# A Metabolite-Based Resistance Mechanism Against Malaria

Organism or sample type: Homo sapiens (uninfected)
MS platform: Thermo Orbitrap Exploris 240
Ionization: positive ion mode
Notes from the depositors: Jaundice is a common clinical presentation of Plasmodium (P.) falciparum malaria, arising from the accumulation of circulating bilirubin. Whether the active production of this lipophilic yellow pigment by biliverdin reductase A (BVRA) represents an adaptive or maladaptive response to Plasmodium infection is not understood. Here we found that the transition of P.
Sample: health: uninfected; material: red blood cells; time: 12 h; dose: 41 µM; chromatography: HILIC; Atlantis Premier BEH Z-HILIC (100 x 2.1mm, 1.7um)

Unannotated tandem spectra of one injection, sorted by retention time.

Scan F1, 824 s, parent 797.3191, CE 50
MAJOR [50-100%]: 797.1177 / 945.6282 / 949.4998 / 5054.4238

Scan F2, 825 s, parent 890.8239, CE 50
MAJOR [50-100%]: 654.3634 / 767.4449
MODERATE [15-50%]: 593.3318 / 637.3440 / 767.0676 / 828.4437

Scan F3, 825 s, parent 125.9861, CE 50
MAJOR [50-100%]: 108.0446
MODERATE [15-50%]: 84.9597 / 94.9299

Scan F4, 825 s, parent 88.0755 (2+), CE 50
MAJOR [50-100%]: 70.0650 / 88.0757
MODERATE [15-50%]: 43.0178
MINOR [0-15%]: 43.0543 / 43.6651 / 49.4989 / 68.8594 / 71.0494 / 82.4365 / 95.2717

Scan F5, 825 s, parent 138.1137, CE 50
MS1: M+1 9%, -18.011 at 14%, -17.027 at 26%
MAJOR [50-100%]: 74.0784
MODERATE [15-50%]: 121.0871
MINOR [0-15%]: 47.6422 / 54.5824 / 65.3749 / 71.3239 / 80.5824 / 116.5497

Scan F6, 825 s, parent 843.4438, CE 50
MAJOR [50-100%]: 762.9757

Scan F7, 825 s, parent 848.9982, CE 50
MAJOR [50-100%]: 110.0712
MODERATE [15-50%]: 98.4405 / 104.6302 / 160.4921 / 226.2033 / 272.1847

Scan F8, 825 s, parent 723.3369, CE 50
MAJOR [50-100%]: 84.0806 / 110.0714 / 151.9669 / 265.0891 / 575.0141 / 592.8510 / 655.2288
MODERATE [15-50%]: 165.8576 / 345.2721 / 432.6698

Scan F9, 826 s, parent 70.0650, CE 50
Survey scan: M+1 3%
MAJOR [50-100%]: 70.0651
MINOR [0-15%]: 68.0494

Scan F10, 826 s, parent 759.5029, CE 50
MAJOR [50-100%]: 517.0032 / 578.0858

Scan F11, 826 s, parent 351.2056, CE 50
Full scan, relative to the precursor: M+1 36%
MAJOR [50-100%]: 157.1338 / 221.0952 / 351.2048
MODERATE [15-50%]: 84.0811 / 331.7364

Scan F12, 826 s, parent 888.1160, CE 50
MAJOR [50-100%]: 132.9164 / 387.2794 / 388.2137 / 581.5928

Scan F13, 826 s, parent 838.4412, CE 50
MAJOR [50-100%]: 110.0720 / 592.4525

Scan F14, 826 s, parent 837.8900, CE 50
MAJOR [50-100%]: 147.5517 / 153.7450 / 292.0736

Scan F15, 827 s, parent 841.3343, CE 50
MAJOR [50-100%]: 654.3594 / 767.4373
MODERATE [15-50%]: 661.3310

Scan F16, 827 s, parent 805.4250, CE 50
MAJOR [50-100%]: 110.0714 / 228.4201
MODERATE [15-50%]: 86.0962 / 92.1317 / 94.3578 / 107.6937 / 175.4930 / 237.4783 / 361.3194

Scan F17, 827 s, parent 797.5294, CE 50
MAJOR [50-100%]: 512.1256 / 660.0059 / 754.1639 / 767.4579

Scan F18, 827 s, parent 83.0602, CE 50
MAJOR [50-100%]: 42.0338
MODERATE [15-50%]: 83.0602

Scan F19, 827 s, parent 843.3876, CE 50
MAJOR [50-100%]: 110.0712
MODERATE [15-50%]: 120.0809 / 129.1025
MINOR [0-15%]: 516.2285

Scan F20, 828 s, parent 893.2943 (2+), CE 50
MAJOR [50-100%]: 181.2128 / 195.1113 / 209.1033 / 269.1865 / 320.0123 / 1197.7773

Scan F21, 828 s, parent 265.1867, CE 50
MAJOR [50-100%]: 80.9142 / 93.6758

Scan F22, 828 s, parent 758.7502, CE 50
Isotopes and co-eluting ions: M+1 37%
MAJOR [50-100%]: 84.0807 / 86.0969 / 110.0708 / 155.1452 / 166.9551 / 476.0720

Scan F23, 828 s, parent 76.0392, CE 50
MAJOR [50-100%]: 43.9950 / 49.1530 / 56.7171 / 76.0394
MODERATE [15-50%]: 50.7377 / 57.8209

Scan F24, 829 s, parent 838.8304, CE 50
MAJOR [50-100%]: 124.9404 / 240.0067 / 322.3271 / 720.3737

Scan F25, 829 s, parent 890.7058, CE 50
MAJOR [50-100%]: 654.3550 / 767.4458
MODERATE [15-50%]: 400.1647 / 445.2085 / 553.3024 / 594.3103 / 637.3357 / 638.3326 / 693.3810 / 736.4127 / 736.8963 / 749.4464 / 750.4352 / 866.5204

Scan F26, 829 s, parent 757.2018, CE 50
MAJOR [50-100%]: 520.2902 / 579.2585 / 622.3586

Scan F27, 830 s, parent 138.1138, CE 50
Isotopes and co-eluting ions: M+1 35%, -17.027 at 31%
MAJOR [50-100%]: 74.0785
MODERATE [15-50%]: 121.0878
MINOR [0-15%]: 61.8869 / 94.0555

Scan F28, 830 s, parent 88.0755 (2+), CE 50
MAJOR [50-100%]: 88.0756
MODERATE [15-50%]: 43.0179 / 70.0653
MINOR [0-15%]: 57.7527 / 102.9458

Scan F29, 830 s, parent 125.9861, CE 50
MAJOR [50-100%]: 108.0443
MODERATE [15-50%]: 80.0494 / 84.9597

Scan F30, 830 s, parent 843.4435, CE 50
MAJOR [50-100%]: 400.1677 / 417.3397 / 458.8183 / 499.7389 / 500.0098 / 530.4639 / 546.2539 / 547.4659 / 572.0711 / 590.6056 / 622.8210 / 644.5884 / 686.4523 / 714.9058 / 774.9536 / 788.9888 / 825.7046 / 830.6604

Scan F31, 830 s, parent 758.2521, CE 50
MAJOR [50-100%]: 84.0807 / 110.0713
MODERATE [15-50%]: 90.3961 / 120.0812 / 228.4279

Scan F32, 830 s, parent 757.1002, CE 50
MAJOR [50-100%]: 428.9963 / 464.1293 / 466.4009 / 487.1203 / 495.2435 / 496.5403 / 516.5748 / 523.4520 / 723.5247 / 754.9366

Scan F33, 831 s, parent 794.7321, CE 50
MAJOR [50-100%]: 161.3855 / 228.4234 / 243.7581

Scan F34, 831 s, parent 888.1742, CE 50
MAJOR [50-100%]: 110.0713 / 180.9642 / 492.9984 / 555.7032

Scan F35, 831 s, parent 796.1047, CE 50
MAJOR [50-100%]: 84.0810 / 110.0714 / 141.5765 / 228.4277
MODERATE [15-50%]: 108.1583 / 390.4628

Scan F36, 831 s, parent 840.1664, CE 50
MAJOR [50-100%]: 110.0716
MODERATE [15-50%]: 129.1024 / 151.1558 / 170.9735 / 451.8979 / 485.1004 / 627.1339 / 630.0099

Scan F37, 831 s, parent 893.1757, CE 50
MAJOR [50-100%]: 488.3218 / 498.1399 / 499.0404 / 544.0058 / 560.2422 / 571.5095 / 605.5634 / 638.3030 / 638.4293 / 641.2645 / 688.2429 / 734.3534 / 743.1038 / 747.7025 / 760.0690 / 765.9356 / 775.2196 / 785.3265 / 799.1209 / 853.9623 / 885.9291

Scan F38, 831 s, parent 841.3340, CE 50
MAJOR [50-100%]: 654.3573 / 767.4399
MODERATE [15-50%]: 428.2483 / 476.2650 / 546.2626 / 548.2980 / 553.3087 / 554.3141

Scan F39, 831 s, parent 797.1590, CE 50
MAJOR [50-100%]: 654.3603 / 767.4482
MODERATE [15-50%]: 538.2208 / 655.3600 / 749.4341 / 792.4282

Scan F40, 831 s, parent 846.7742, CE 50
MAJOR [50-100%]: 671.2770
